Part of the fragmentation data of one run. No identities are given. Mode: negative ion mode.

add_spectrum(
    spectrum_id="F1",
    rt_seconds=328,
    mass_to_charge=np.array([758.800,779.500,790.700,794.700,817.000,820.900,829.300,831.200,836.000,868.500,872.500,873.200,883.500,903.600,910.000,913.900,922.700,928.300,938.600,939.300]),
    RelativeIntensity=np.array([62,62,62,94,62,62,100,62,63,62,62,62,62,62,62,62,62,62,62,62])
)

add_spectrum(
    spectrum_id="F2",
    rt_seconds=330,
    mass_to_charge=np.array([764.600,780.600,785.100,795.000,803.700,805.300,838.800,852.900,857.000,857.700,867.300,878.400,888.000,894.500,904.600,909.400,919.000,929.300,930.100,942.000]),
    RelativeIntensity=np.array([72,72,100,71,79,71,94,71,71,71,72,72,71,72,71,72,71,72,71,71])
)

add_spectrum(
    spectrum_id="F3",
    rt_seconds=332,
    mass_to_charge=np.array([764.300,775.500,779.400,789.700,804.700,820.700,831.000,837.500,841.400,862.100,868.400,882.700,893.600,899.400,903.400,904.100,913.800,924.100,939.900,944.800]),
    RelativeIntensity=np.array([75,75,76,75,88,75,75,75,75,75,75,75,100,75,75,75,75,75,79,75])
)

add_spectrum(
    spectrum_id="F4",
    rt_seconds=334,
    mass_to_charge=np.array([762.100,770.200,774.100,784.500,803.500,805.200,811.600,815.500,836.100,847.100,855.100,856.800,871.200,908.500,918.900,919.600,925.300,939.500,943.500,949.800]),
    RelativeIntensity=np.array([68,69,68,68,100,68,68,68,68,68,68,68,68,69,68,68,69,68,68,68])
)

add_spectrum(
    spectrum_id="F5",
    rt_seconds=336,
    mass_to_charge=np.array([775.200,779.200,803.500,806.300,809.300,812.600,816.700,820.600,831.000,857.900,877.900,881.000,883.300,893.000,903.300,913.600,929.600,934.300,939.000,944.600]),
    RelativeIntensity=np.array([58,58,100,78,60,58,58,58,66,58,58,58,58,58,58,58,58,58,73,58])
)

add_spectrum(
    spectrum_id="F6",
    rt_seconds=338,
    mass_to_charge=np.array([768.400,776.300,784.400,794.700,825.700,842.500,846.400,860.100,863.000,865.900,867.000,867.700,873.300,883.600,887.600,906.800,925.200,935.600,939.400,943.500]),
    RelativeIntensity=np.array([83,83,83,84,83,83,83,84,83,100,83,83,83,83,83,84,83,83,83,83])
)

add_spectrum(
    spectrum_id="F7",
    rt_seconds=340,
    mass_to_charge=np.array([750.300,758.300,764.700,768.700,775.000,789.500,803.800,808.600,810.200,816.600,857.800,872.200,878.600,889.000,891.300,899.400,901.700,903.200,913.500,923.900]),
    RelativeIntensity=np.array([99,100,99,99,99,99,99,100,99,99,99,99,99,99,99,99,99,99,99,99])
)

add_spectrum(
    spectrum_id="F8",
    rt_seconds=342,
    mass_to_charge=np.array([763.500,788.300,790.700,797.300,803.300,811.400,815.200,821.600,825.500,831.800,835.800,836.500,866.900,871.000,877.300,881.300,904.400,939.200,945.500,949.500]),
    RelativeIntensity=np.array([75,75,76,100,76,75,75,75,75,75,76,75,76,76,75,76,75,75,75,75])
)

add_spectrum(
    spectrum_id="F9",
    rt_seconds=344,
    mass_to_charge=np.array([754.400,764.600,785.300,810.700,816.500,828.900,830.600,831.400,832.900,841.000,848.800,861.600,872.000,892.700,899.200,901.400,907.100,909.500,929.000,944.400]),
    RelativeIntensity=np.array([94,95,95,94,94,94,94,94,94,95,96,94,95,95,95,94,95,95,100,94])
)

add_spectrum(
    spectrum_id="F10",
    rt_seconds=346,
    mass_to_charge=np.array([753.000,767.300,773.700,774.400,792.800,794.400,798.500,800.800,804.700,835.700,857.100,862.900,866.700,873.200,877.100,881.200,891.500,908.100,929.500,949.500]),
    RelativeIntensity=np.array([72,100,73,73,73,73,73,73,72,72,73,73,73,73,73,73,72,73,72,72])
)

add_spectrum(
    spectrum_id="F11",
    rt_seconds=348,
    mass_to_charge=np.array([768.400,799.500,804.800,814.200,818.700,835.300,839.300,855.200,871.800,878.100,882.100,888.500,889.200,899.000,911.600,913.300,923.600,927.600,933.800,938.300]),
    RelativeIntensity=np.array([59,59,100,63,60,77,59,59,59,59,59,59,59,59,59,59,59,59,59,66])
)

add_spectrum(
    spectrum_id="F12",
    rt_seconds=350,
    mass_to_charge=np.array([752.900,759.200,773.600,777.700,792.100,794.300,803.100,808.700,815.000,820.700,821.400,856.300,871.300,887.300,897.600,916.800,926.400,939.800,943.000,945.500]),
    RelativeIntensity=np.array([94,94,94,100,100,94,94,94,95,94,94,94,94,94,94,94,94,94,94,94])
)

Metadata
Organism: Homo sapiens
Study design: Human mammary epithelial stem-like cells were transfected to overexpress G6PD in the cytosol or on the peroxisomal membrane. Lipidomic profiles were compared to test whether peroxisomal membrane G6PD supports ether lipid synthesis.
Method: P241-P369 scan
Material: mammary epithelial stem-like cells
Strain: hMEC FL2
Study: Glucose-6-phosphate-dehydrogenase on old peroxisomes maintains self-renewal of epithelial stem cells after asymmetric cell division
